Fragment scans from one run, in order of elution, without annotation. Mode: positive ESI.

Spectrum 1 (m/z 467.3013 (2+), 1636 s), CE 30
strong (>30%): 133.0863 89.0605
medium (5-30%): 759.5461 221.1394 199.1254 177.1129 164.1043 155.0993 134.0892 124.0812 123.0813 102.0680 91.5940 87.0447 80.0552 73.0290
weak (<5%): 925.6875 222.5792 149.1755 97.0652 90.4490 80.7903

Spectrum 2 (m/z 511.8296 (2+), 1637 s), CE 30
strong (>30%): 133.0865 91.5951 89.0607
medium (5-30%): 831.5301 672.8050 501.0463 426.0084 287.7620 228.5557 166.6166 146.3342 101.0612 87.0453 73.0289 71.3973

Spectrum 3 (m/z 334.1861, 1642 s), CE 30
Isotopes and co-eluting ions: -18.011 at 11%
strong (>30%): 255.7594 250.9356 232.9251 177.0165 169.0859 149.0234 137.0384 113.0604 111.1173 111.0813 109.1021 109.0656 101.0600 99.0444 97.0655 89.0606 78.0915 69.0709
medium (5-30%): 57.0340 55.0132

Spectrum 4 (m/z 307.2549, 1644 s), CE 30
strong (>30%): 112.1207 111.1174 69.0707
medium (5-30%): 201.1761 113.1240 70.0740
weak (<5%): 266.9716 249.0735 243.1317 224.9287 200.1735 199.1693 171.1379 101.0604 97.0653 89.0603 77.0392 73.0650 71.0773 71.0499 57.0708 55.0549

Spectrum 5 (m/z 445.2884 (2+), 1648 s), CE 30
strong (>30%): 133.0863 89.0606
medium (5-30%): 503.1842 411.7920 359.0306 315.7355 203.1286 177.1129 155.0988 146.0944 124.0814 123.0808 115.0750 111.1174 109.1021 102.0681 91.5945 91.0581 87.0448 80.0554 73.0293 69.0706

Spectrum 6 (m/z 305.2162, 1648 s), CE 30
strong (>30%): 111.1175
medium (5-30%): 199.1696 112.1208 69.0708
weak (<5%): 200.1732 71.0500 70.0741 55.0550

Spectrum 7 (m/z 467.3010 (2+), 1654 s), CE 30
strong (>30%): 177.1125 133.0861 89.0607
medium (5-30%): 801.5343 281.1404 221.1382 199.1250 164.1050 155.0992 134.0891 124.0811 102.0679 91.5942 87.0447 80.0556
weak (<5%): 214.5839 173.9656 169.1673 124.5823 99.0444 91.5226 73.0654

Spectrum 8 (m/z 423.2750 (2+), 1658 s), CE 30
strong (>30%): 133.0865 91.5915 89.0608
medium (5-30%): 679.9993 264.6835 259.8588 190.3427 177.1127 149.0237 131.0707 99.0448 97.4342 71.0862 70.2739 70.1728 62.7723

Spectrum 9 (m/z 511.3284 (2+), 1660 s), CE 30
strong (>30%): 177.1123 133.0862 91.5954 91.5895 89.0605
medium (5-30%): 759.8182 659.0289 564.0895 135.3647 126.0427 123.0808 87.0448

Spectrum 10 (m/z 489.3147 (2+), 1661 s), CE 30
strong (>30%): 133.0863 89.0606
medium (5-30%): 746.5260 382.2535 327.2521 296.1039 268.2393 177.1128 157.0513 153.6162 134.0893 129.0376 124.0808 109.0661 102.0681 97.0653 91.5961 91.5900 90.0641 87.0449 73.0291

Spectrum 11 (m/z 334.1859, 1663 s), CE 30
strong (>30%): 250.9378 232.9239 221.1163 189.0566 173.1223 169.0857 149.0236 125.0966 113.0605 109.0653 101.0600 99.0963 99.0808 98.8980 97.0646 89.0603 61.0293

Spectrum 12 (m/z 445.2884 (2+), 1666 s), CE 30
strong (>30%): 133.0863 89.0606
medium (5-30%): 575.4340 547.2082 410.8734 374.3489 359.0282 239.4098 221.1386 203.1281 177.1127 146.0949 124.0809 111.1174 102.0680 99.0437 91.5936 89.8947 80.0554 73.0290 69.0706 66.5132

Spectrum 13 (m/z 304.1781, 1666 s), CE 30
strong (>30%): 111.1174
medium (5-30%): 199.1696 112.1207 69.0707
weak (<5%): 200.1727 71.0499 70.0740 55.0551

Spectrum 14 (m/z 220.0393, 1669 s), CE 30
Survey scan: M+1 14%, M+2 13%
strong (>30%): 205.1594 177.9576 153.9567 136.9535 135.9456 121.1017 119.0863 115.0768 101.0605 97.0652 89.0602 87.0449 75.0450 71.0498 69.0704 59.0500 57.0706 55.0548

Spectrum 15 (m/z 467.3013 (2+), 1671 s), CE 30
strong (>30%): 177.1124 133.0863 89.0605
medium (5-30%): 221.1383 155.0996 124.0811 102.0681 91.5931 87.0446 80.0551 73.0290
weak (<5%): 743.6720 295.2274 199.1256 192.3478 178.1166 164.1056 131.0703 115.0758 107.0710 84.8039 73.8379

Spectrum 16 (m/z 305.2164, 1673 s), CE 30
strong (>30%): 111.1174
medium (5-30%): 199.1697 112.1207 69.0708
weak (<5%): 200.1734 71.0500 70.0740 55.0551

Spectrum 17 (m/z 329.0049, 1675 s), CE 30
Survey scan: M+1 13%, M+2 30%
strong (>30%): 98.9848
medium (5-30%): 184.9703 176.9902 174.9922
weak (<5%): 264.9867 239.0960 227.0153 202.9795 184.0301 159.0416 147.1656 116.9954 109.1020 69.0705

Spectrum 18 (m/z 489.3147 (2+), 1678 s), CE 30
strong (>30%): 177.1130 133.0861 89.0606
medium (5-30%): 591.2141 499.3947 257.1346 238.1540 221.1388 199.1251 155.1002 153.0918 148.3080 124.0808 123.9120 109.0653 102.0681 91.5948 87.0447 80.0552 73.0652 73.0290
weak (<5%): 87.3268

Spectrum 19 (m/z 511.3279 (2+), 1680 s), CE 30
strong (>30%): 133.0862 91.5919 89.0605
medium (5-30%): 673.5378 431.3199 296.3517 183.1996 177.1121 151.8830 124.0816 102.0681 99.1150 86.4220 80.0555

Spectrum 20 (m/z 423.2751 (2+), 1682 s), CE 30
strong (>30%): 177.1127 133.0865 91.5955 89.0604
medium (5-30%): 652.4878 547.5781 526.8566 446.8371 357.7503 347.4531 294.7437 251.0476 220.6986 158.8105 149.0237 113.7816 104.6654 91.5897 89.8548 80.0554 77.6112 59.5381

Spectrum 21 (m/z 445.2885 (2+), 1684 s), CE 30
strong (>30%): 177.1120 133.0863 89.0606
medium (5-30%): 602.3237 503.1034 233.6707 221.1392 203.1279 198.1707 164.1044 160.2270 159.9620 155.0994 124.0809 123.0814 107.0716 102.0683 91.5957 91.5909 87.0446 80.0552 73.0294

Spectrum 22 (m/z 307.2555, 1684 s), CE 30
strong (>30%): 112.1207 111.1174 69.0707
medium (5-30%): 201.1758 113.1240 70.0740
weak (<5%): 266.9760 265.9312 224.9274 200.1729 199.1696 171.1386 114.1276 101.0605 97.0654 72.0531 71.0775 71.0498 70.9678 61.0142 57.0707 55.0550

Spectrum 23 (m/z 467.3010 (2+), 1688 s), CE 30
strong (>30%): 177.1128 133.0864 89.0605
medium (5-30%): 929.8130 155.0994 124.0810 102.0680 91.5911 87.0447 80.0555 73.0292
weak (<5%): 199.6266 196.9545 111.0814 109.1019 102.5704 97.1871 91.5959 90.0638 74.2534 73.0648 70.9011

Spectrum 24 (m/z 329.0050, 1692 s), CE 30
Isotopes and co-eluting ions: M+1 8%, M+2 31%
strong (>30%): 98.9848
medium (5-30%): 184.9699 174.9928
weak (<5%): 264.9864 227.0162 202.9637 176.9893 160.9170 159.0421 116.9952

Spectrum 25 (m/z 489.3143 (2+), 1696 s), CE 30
strong (>30%): 133.0862 89.0606
medium (5-30%): 963.4367 786.5418 427.8324 394.5499 369.0813 364.6921 215.9691 177.1130 155.0996 146.4646 124.0809 102.0682 97.0651 91.5941 91.5891 87.0448 84.2725 80.0553 73.0654 73.0290

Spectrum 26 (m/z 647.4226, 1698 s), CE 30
strong (>30%): 647.4218
medium (5-30%): 470.3624 449.1394 430.2747 353.3647 309.0746 299.7276 78.0652

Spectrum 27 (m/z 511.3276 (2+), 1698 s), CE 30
strong (>30%): 133.0864 91.5952 89.0607
medium (5-30%): 238.3046 230.2766 227.0114 177.1126 155.0988 125.7285 124.0812 102.0682 91.5891 80.0554 79.4388 73.0291

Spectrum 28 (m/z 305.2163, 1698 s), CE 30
strong (>30%): 111.1174
medium (5-30%): 199.1696 112.1207 69.0707
weak (<5%): 200.1729 83.0863 71.0499 70.0741 55.0550

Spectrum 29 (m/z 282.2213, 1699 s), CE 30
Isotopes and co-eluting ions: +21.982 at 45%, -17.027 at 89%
strong (>30%): 282.2219
medium (5-30%): 151.0290 91.5944 69.0705
weak (<5%): 77.1659 64.4816 51.6091

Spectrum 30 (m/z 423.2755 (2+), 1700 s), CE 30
strong (>30%): 177.1122 133.0862 91.5921 89.0607
medium (5-30%): 671.8406 621.9745 461.2022 367.6917 222.8999 216.5431 149.0240 127.1113 113.9237 97.1244 97.0655 87.0448 83.4785 80.7603

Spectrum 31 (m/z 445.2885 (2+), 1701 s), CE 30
strong (>30%): 133.0863 91.5934 89.0605
medium (5-30%): 359.0279 311.7064 283.1748 269.9054 203.1291 177.1128 155.0996 124.0809 115.0759 113.2314 102.0682 91.0580 90.0636 87.0445 81.0705 80.0551 73.0654 73.0290 69.0707

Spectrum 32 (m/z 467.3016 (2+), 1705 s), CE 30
strong (>30%): 133.0863 89.0606
medium (5-30%): 221.1385 177.1124 155.0997 124.0810 107.0709 102.0680 91.5941 87.0446 80.0551 73.0291
weak (<5%): 832.2017 333.4896 277.2189 227.0639 151.7504 146.0937 131.0710 111.0732 97.0654 73.0649

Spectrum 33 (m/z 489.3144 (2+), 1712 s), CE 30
strong (>30%): 133.0863 89.0605
medium (5-30%): 864.1663 622.6907 605.9366 574.9395 503.9724 436.7618 370.1465 315.7722 216.8387 177.1131 155.0990 131.0700 124.0810 113.0603 102.0684 91.5907 87.0445 86.4065 80.0550 73.0291

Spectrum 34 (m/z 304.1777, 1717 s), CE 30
strong (>30%): 111.1173
medium (5-30%): 199.1695 112.1206 69.0707
weak (<5%): 200.1728 71.0499 70.0740 55.0550

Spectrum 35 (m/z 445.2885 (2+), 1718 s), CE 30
strong (>30%): 203.1286 133.0863 89.0605
medium (5-30%): 707.7083 472.7285 437.4361 359.0281 221.1389 199.1255 177.1127 137.8057 124.0818 121.1017 117.0922 111.1172 107.0708 102.0680 91.5945 87.0449 80.0551 73.0292 69.0707

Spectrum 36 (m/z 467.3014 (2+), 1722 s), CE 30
strong (>30%): 177.1125 133.0864 89.0605
medium (5-30%): 774.7196 155.0991 146.0952 137.9243 134.0894 131.0707 115.0756 107.0709 102.0680 97.0650 91.5929 87.0446 80.0552 73.0291
weak (<5%): 717.2846 235.6746 202.8537 124.0809 123.0822

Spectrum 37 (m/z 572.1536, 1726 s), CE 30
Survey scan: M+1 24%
strong (>30%): 293.0458 184.0347
medium (5-30%): 294.0503 260.0665 214.9995 182.1805 158.0009 137.0743 89.9455 63.0825

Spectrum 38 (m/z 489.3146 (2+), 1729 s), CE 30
strong (>30%): 133.0863 89.0604
medium (5-30%): 484.3109 386.5220 354.5767 283.9817 282.4244 272.4198 196.4730 177.1124 145.9749 131.0711 124.0810 107.0716 102.0680 99.0444 97.0657 91.5965 91.5906 87.0446 80.0557 73.0293

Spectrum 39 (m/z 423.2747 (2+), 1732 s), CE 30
strong (>30%): 133.0865 91.5951 89.0605
medium (5-30%): 501.8455 233.5529 177.1126 155.5999 149.0240 144.4026 127.1123 113.9339 111.3259 111.1178 95.0864 90.0323 87.0452 73.0288

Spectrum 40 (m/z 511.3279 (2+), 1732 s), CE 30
strong (>30%): 133.0863 91.5922 89.0604
medium (5-30%): 836.0414 388.3432 345.3212 323.7847 312.7412 177.1128 155.0997 133.7664 109.6455 107.1483 102.0684 95.8242 73.0291

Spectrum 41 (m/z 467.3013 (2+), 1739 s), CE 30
strong (>30%): 177.1126 133.0863 89.0606
medium (5-30%): 221.1387 199.1261 134.0901 131.0710 124.0812 102.0681 91.5946 87.0448 80.0553 73.0656 73.0293
weak (<5%): 610.9510 373.3388 238.6507 235.7503 129.1635 117.4439 69.0708 67.5875

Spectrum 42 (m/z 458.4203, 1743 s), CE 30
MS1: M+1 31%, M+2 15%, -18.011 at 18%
strong (>30%): 233.8615 181.8453 138.0170 123.0808 109.1017 102.9161 102.8499 57.9468

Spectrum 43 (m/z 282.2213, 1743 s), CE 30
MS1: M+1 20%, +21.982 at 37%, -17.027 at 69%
strong (>30%): 282.2218
medium (5-30%): 240.0964 225.0438 197.9921 179.9807 157.0185 156.9654 151.0288
weak (<5%): 150.0255 109.1021 87.9475 75.9923

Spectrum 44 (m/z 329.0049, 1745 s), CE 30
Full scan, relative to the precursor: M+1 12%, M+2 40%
strong (>30%): 98.9848
medium (5-30%): 184.9694 174.9926 159.0423
weak (<5%): 240.2276 227.0178 197.8839 188.1091 176.9897 160.9178 116.9951 109.1022 99.0456 80.0429

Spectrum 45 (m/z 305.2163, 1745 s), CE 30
strong (>30%): 111.1174
medium (5-30%): 199.1695 112.1207 69.0707
weak (<5%): 200.1730 71.0500 70.0741 55.0550

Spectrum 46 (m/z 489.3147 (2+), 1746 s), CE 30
strong (>30%): 449.3604 133.0865 89.0606
medium (5-30%): 197.1923 177.1123 154.4863 145.3857 121.1008 113.0604 111.7796 109.0651 102.0681 99.0446 91.5960 91.5908 87.0448 82.0392 76.1538 76.0951 74.6447 73.0656 73.0291

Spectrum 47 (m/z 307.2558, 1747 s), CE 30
strong (>30%): 113.1241 112.1208 111.1175 69.0708
medium (5-30%): 201.1755 70.0741
weak (<5%): 266.9725 200.1725 199.1697 171.1383 147.9274 145.8150 113.0608 101.0604 83.0862 75.9389 73.0656 71.0771 71.0501 55.0551

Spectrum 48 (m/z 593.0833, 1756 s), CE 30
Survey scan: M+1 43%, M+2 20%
strong (>30%): 230.0456 185.1374 137.9187 109.0008

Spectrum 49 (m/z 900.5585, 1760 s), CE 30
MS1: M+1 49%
strong (>30%): 849.7211 643.8754 642.3323 424.2275 290.2918 217.0293 176.8862 119.0866 110.0290 81.0705

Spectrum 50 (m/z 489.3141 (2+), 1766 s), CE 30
strong (>30%): 133.0861 89.0605
medium (5-30%): 280.8529 251.7317 177.1128 175.0983 156.1159 126.8108 102.5697 102.0684 91.5957 91.5901 87.0449 81.5283 80.0552 73.0292 68.7074

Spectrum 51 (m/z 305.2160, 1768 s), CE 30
strong (>30%): 111.1174
medium (5-30%): 199.1697 112.1207 69.0707
weak (<5%): 200.1728 83.0864 71.0499 70.0740 55.0551

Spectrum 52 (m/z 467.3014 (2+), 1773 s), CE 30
strong (>30%): 133.0863 89.0605
medium (5-30%): 658.6455 221.1398 199.1262 177.1125 155.0996 134.0895 124.0813 102.0682 97.0655 91.5928 87.0447 80.0553 73.0293
weak (<5%): 446.1752 323.3611 168.9947 118.7119 107.0712 88.7497 72.1071

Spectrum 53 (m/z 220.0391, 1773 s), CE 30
strong (>30%): 205.1591 203.1446 203.1273 177.9578 163.1117 161.0308 155.9342 155.0322 153.9571 147.0505 136.9536 135.9455 124.0468 123.0814 115.0752 113.9846 113.0606 89.0606 87.0449 81.0705 71.0496 57.0709

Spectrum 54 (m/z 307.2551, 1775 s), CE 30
strong (>30%): 112.1207 111.1174 69.0708
medium (5-30%): 201.1759 113.1241 70.0741
weak (<5%): 285.0272 224.9296 202.1772 200.1734 199.1702 101.0600 97.0656 83.0864 73.0656 71.0772 71.0497 57.0708 55.0549

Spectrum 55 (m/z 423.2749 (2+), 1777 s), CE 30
strong (>30%): 133.0864 89.0605
medium (5-30%): 404.4664 325.1808 293.7702 251.0476 191.5213 177.1128 175.9291 149.1436 145.6508 124.0817 97.0650 92.5226 91.5915 86.0610 80.0552 73.0287 65.8104

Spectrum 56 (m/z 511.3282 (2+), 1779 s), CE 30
strong (>30%): 177.1123 133.0861 91.5965 91.5903 89.0605
medium (5-30%): 725.3665 552.3924 427.5491 344.3330 140.5646 124.0811 119.8440 99.6967 87.0451 84.5820 73.0294

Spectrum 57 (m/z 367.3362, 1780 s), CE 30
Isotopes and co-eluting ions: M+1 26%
strong (>30%): 367.3329 304.1151 273.1252 183.0836 161.1324 159.8508 149.1334 135.1175 125.0581 123.1177 109.1021 107.0863 101.0603 95.0862 81.0709 79.1003 69.0706

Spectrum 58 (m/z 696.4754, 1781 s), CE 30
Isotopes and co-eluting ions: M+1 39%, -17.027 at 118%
strong (>30%): 661.4397 605.3750 549.3128 493.2504
medium (5-30%): 672.7676 662.4387 661.3242 606.3754 550.3188 520.1480 489.4345 452.0160 277.0632 55.9298

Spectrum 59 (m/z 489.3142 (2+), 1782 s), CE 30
strong (>30%): 177.1129 133.0862 89.0605
medium (5-30%): 718.5140 308.1742 278.8899 195.6103 182.7046 179.7416 145.4602 143.0718 139.0228 124.0813 113.0613 109.0651 102.0682 95.0861 91.5913 87.0448 83.6663 80.0551 73.0293

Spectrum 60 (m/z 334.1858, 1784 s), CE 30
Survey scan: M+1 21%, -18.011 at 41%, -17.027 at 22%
strong (>30%): 331.1789 250.9343 232.9234 149.0233 133.0860 127.0753 115.0760 113.9646 113.0601 111.0810 101.0599 97.0650 89.0607 69.0704 55.9128

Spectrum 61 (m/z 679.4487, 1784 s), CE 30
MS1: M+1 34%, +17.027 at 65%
strong (>30%): 605.3722 550.3169 549.3151 493.2498
medium (5-30%): 661.4390 606.3776 437.1865 248.0475 91.0933

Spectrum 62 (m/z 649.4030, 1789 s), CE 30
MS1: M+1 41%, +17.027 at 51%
strong (>30%): 537.2764 387.1729
medium (5-30%): 536.1695 221.9595 94.0814

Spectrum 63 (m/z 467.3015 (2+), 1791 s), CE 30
strong (>30%): 177.1125 133.0863 89.0606
medium (5-30%): 700.8882 221.1384 134.0899 124.0812 102.0680 91.5938 87.0446 80.0555 73.0289
weak (<5%): 223.3874 188.0070 164.1046 155.1547 122.4278 103.2948 99.0452 78.0584 68.9657

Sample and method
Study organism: Reticulitermes speratus
Instrument: Q Exactive
Sample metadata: tissue: King food; organism: Reticulitermes speratus; isolate: KF_MT552
Repository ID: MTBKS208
